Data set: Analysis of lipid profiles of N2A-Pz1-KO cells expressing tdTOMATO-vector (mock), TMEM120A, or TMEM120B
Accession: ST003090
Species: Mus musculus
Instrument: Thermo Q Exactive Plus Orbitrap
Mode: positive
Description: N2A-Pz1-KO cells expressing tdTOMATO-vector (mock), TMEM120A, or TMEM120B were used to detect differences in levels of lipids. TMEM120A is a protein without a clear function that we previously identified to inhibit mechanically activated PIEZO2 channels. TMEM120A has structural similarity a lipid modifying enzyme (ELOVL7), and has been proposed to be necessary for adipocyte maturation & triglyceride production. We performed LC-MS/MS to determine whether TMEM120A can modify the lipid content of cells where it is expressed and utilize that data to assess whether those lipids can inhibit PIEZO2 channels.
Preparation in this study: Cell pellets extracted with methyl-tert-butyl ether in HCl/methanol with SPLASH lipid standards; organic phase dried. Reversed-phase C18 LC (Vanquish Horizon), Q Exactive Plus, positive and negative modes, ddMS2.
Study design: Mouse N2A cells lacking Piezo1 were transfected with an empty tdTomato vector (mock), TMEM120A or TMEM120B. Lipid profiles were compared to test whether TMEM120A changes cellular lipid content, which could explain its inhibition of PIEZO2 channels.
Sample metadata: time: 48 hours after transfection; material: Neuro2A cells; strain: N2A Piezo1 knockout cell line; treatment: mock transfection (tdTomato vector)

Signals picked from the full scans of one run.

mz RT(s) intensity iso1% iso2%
860.6388 909 7.6e4 - -
340.2922 909 7.4e4 - -
368.2637 909 7.4e4 - -
564.6073 910 5.8e5 - -
798.6809 910 3.7e5 59 -
650.6225 910 2.0e5 56 -
838.7123 910 9.7e4 84 -
617.5859 910 7.2e4 - -
887.7282 910 2.6e5 - -
720.6493 910 1.6e5 54 -
597.5813 910 1.5e5 - -
544.5085 910 1.3e5 - -
682.5969 910 1.3e5 54 -
356.3517 910 7.7e4 - -
882.7744 910 7.6e4 - -
652.6231 911 6.1e5 51 -
665.7274 911 1.8e5 - -
651.7118 911 1.5e5 - -
624.6284 911 1.3e5 42 -
912.7406 911 1.2e5 51 -
986.7773 911 7.7e4 - -
682.6336 911 2.3e5 - -
563.5952 911 1.4e5 - -
744.6703 911 1.3e5 52 -
579.5710 911 7.5e4 - -
678.6750 912 2.5e5 49 -
614.6074 912 2.2e5 - -
1099.6142 912 1.9e5 68 -
618.5449 912 1.4e5 - -
608.6697 912 1.2e5 - -
694.7540 912 9.9e4 - -
888.7310 912 9.0e4 - -
594.6371 912 8.8e4 - -
880.7118 912 7.3e4 - -
699.5902 913 9.7e4 - -
824.6965 913 3.3e5 - -
649.4647 913 3.0e5 - -
669.5850 914 3.1e5 23 -
562.5917 914 2.9e5 - -
884.7455 914 1.1e5 - -
